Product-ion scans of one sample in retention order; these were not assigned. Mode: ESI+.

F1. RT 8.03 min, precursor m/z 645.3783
   mass/charge           Int.
       57.0703              6
      161.0597             37
      175.1117              9
      177.0910              4
      217.1224            100
      218.1253              7
      261.1483             23
      325.2158             39
      326.2190              4

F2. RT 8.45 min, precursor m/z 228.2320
   mass/charge           Int.
       72.9373              7
       90.9476              5
      113.9636             22
      116.9633             12
      131.9741              7
      134.9738              5
      144.9581              3
      146.9735              5
      154.9902              6
      157.9899              4
      163.9874              6
      164.9845            100
      169.9899              3
      187.0033              4
      188.0003             70
      228.2322              6

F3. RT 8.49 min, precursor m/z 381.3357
   mass/charge           Int.
       55.0548             24
       57.0703             70
       67.0545             51
       69.0702             58
       71.0857             58
       79.0546             12
       81.0700             92
       83.0857             70
       85.1013             41
       93.0697             24
       95.0855            100
       97.0646             11
       97.1013             45
      107.0853             28
      109.1014             54
      111.0803              9
      111.1168             26
      121.1010             41
      123.1165             10
      125.0961              8
      129.0482             22
      135.1169             48
      139.1118              8
      145.0425             11
      149.1330             29
      237.0927              8
      363.3227             33
      381.3392             67

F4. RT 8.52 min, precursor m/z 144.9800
   mass/charge           Int.
       62.9294             22
      103.9556             24
      121.9661            100
      144.9821             15

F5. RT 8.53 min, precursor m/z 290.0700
   mass/charge           Int.
      125.9975             13
      139.9229              6
      150.9928              6
      151.1240              5
      163.0185             14
      166.9702             14
      186.0355              4
      222.0013              5
      252.1738              3
      265.0432             27
      266.0449              3
      266.1203              3
      267.0585            100
      267.0852              6
      281.0734              3
      288.0598              7
      290.0738             45

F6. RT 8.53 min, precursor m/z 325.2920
   mass/charge           Int.
       75.0263             62
       93.0366            100
      107.0523              7
      116.0526             38
      233.8999              5
      261.8944              8
      284.2947             14
      284.9109              4
      325.2915             35

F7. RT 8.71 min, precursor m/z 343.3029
   mass/charge           Int.
       75.0263             53
       93.0367            100
       95.0853              3
       97.1013              3
      116.0528             42
      209.8776              3
      283.2629              8
      297.8904              5
      343.3037              8

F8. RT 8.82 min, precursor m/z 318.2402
   mass/charge           Int.
       63.9310              5
       66.0912              5
       68.0763              5
       95.0855              7
      104.0427              5
      135.9259              7
      209.9096              7
      253.8623             13
      271.8730              8
      276.8777             13
      291.2765              6
      318.2404            100

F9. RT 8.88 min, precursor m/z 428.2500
   mass/charge           Int.
       62.9295              4
       72.9106              4
       83.0854              4
       95.0858              5
      103.9558              6
      109.1011              5
      121.9661             87
      144.9820            100
      162.9683             13
      165.0917              4
      194.9592              6
      205.0292             15
      219.0440              7
      233.0589              4
      287.1786              6
      344.2583              8

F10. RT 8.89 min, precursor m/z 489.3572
   mass/charge           Int.
       67.0545             70
       69.0702             20
       79.0543             22
       81.0700            100
       83.0859             21
       91.0542             28
       93.0698             61
       95.0854             70
      105.0699             36
      107.0489             26
      107.0855             46
      109.1012             36
      119.0855             32
      121.1010             69
      123.1168             24
      131.0855             31
      133.1011             36
      135.1168             59
      137.1324             17
      145.1009             46
      147.1167             37
      157.1010             19
      163.1115             46
      211.1327             34
      227.1275             39
      453.3356             28
      471.3468             67
      489.3537             85

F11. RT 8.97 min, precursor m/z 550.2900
   mass/charge           Int.
       57.0703             41
       67.0548             75
       81.0697             61
       83.0857            100
       95.0855             80
       97.1012             45
      298.3452             55
      409.4141             49

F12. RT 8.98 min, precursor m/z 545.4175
   mass/charge           Int.
       53.9987              6
       59.0498              6
       72.9207              7
       81.0701             11
       81.8882              8
       95.0854             10
       95.9350              8
      184.0732              9
      494.3731              8
      497.1643              9
      545.4184            100

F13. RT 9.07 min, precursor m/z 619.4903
   mass/charge           Int.
       59.0496             30
      174.1943              6
      238.2527              6
      339.2514             12
      439.1479              7
      619.4948            100

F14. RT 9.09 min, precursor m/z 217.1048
   mass/charge           Int.
       74.0967              1
       80.9479              1
       92.9001              1
      133.9292              7
      134.0711              2
      135.0551              1
      135.0661              1
      135.9263             17
      148.0863              1
      149.0818              1
      151.9398             11
      152.9377              1
      152.9646              1
      153.9370             20
      159.0542              1
      167.9523              1
      171.9478              1
      174.1022              1
      174.9559              5
      175.0977              5
      175.9558              1
      176.0816              1
      176.1053              1
      176.1186              1
      176.9526              9
      189.1139              1
      200.0795              1
      217.1048            100

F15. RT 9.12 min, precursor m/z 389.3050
   mass/charge           Int.
       67.0547              3
       69.0703              5
       70.8909              3
       93.0707              3
       95.0857              5
       95.9535              3
      109.0652             11
      119.0858              3
      133.1023              5
      142.0638              3
      157.1677              3
      159.0799              4
      161.0962              6
      165.0919              4
      177.0910             16
      247.1126              3
      371.2943             35
      389.3091            100

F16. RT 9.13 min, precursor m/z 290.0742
   mass/charge           Int.
      121.9662             31
      125.9971             11
      144.9824              7
      150.9925              6
      151.1232              6
      163.0180              4
      166.9707              5
      265.0429             22
      267.0582            100
      290.0743             46

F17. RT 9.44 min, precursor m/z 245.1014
   mass/charge           Int.
       96.9537              5
      116.9517              8
      147.0145              5
      163.0981             11
      180.9558              9
      201.2387              6
      202.1086             10
      203.0923              6
      203.9728              6
      245.0995            100

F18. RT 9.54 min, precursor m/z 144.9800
   mass/charge           Int.
       62.9294             24
      103.9556             19
      121.9661            100
      144.9821             18

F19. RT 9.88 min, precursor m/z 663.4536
   mass/charge           Int.
       54.9349              5
       57.0340             13
       57.0704             16
       59.0497             94
      101.0960              7
      115.0753             10
      115.9635              7
      117.0910             30
      327.0761             47
      332.6566              7
      383.1414             52
      394.9021              8
      439.2039             71
      495.2644            100
      496.2673              8
      551.3275             54

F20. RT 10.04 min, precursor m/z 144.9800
   mass/charge           Int.
       62.9295             23
      103.9556             16
      121.9662            100
      144.9822             21

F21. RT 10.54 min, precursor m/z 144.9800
   mass/charge           Int.
       62.9295             23
      103.9555             16
      121.9661            100
      144.9821             20

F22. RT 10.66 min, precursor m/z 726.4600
   mass/charge           Int.
       59.0496             21
       80.0956              4
      153.8420              5
      655.8364              5
      685.4346            100
      686.4418             20

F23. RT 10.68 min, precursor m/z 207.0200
   mass/charge           Int.
      115.9641            100
      116.9724              4
      129.9797              3
      133.9746             22
      156.9907             22
      165.9909              7
      184.0015             10
      207.0177              6

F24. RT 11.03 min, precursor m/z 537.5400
   mass/charge           Int.
      117.9592              4
      281.2955             34
      282.2787            100
      283.2826              6
      299.3056             21
      333.3114              4
      467.8366              4
      537.5334              4

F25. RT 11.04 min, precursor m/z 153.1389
   mass/charge           Int.
       79.9969              7
       83.0479             23
       88.0043             38
       89.0020             95
       90.0006             10
       96.0098              7
       97.0096             13
       98.0073             31
      100.0148             15
      101.0115             16
      109.0150             24
      110.0126             13
      111.0203             42
      112.0179            100
      113.0165             13
      115.9640             12
      116.9722             13
      117.9595             19
      118.9677              9
      121.0233              4
      132.0309              6
      133.0284              4
      133.9745              5
      135.9702             10
      138.9800              4
      139.9878              5
      140.9754             10
      153.1387             21

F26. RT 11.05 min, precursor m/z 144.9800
   mass/charge           Int.
       62.9295             23
      103.9556             16
      121.9662            100
      144.9822             19

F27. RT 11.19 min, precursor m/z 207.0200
   mass/charge           Int.
      115.9641            100
      116.9726              4
      133.9747             19
      156.9907             21
      165.9911              6
      184.0016              9
      207.0176              6

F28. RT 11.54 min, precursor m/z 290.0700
   mass/charge           Int.
       56.0415              4
      125.9978             19
      150.9928              5
      151.1233             10
      154.0680              5
      163.0178             10
      166.9698             10
      244.9036              6
      265.0423             20
      267.0580            100
      290.0736             59

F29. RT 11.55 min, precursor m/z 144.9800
   mass/charge           Int.
       62.9294             20
      103.9555             18
      121.9661            100
      144.9821             18

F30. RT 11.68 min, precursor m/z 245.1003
   mass/charge           Int.
       59.9307              4
      114.9563              3
      116.9517             54
      118.9675              6
      134.9620             15
      162.0661              4
      162.0785              4
      162.9447              4
      163.0981             19
      175.0981              3
      180.9552             66
      198.9672              4
      202.1115              4
      203.0932             14
      203.1298              5
      203.9710             41
      204.0744              4
      204.1128              4
      227.0928              5
      245.0993            100

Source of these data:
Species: Mus musculus
Instrument: Q Exactive
Study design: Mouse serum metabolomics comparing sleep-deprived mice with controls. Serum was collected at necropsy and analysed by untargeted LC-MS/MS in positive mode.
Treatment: sleep deprivation
Strain: C57BL/6N
Extract: methanol-water (4:1)
Method: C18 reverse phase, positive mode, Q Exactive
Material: serum
Title: ONR Primary - plasma
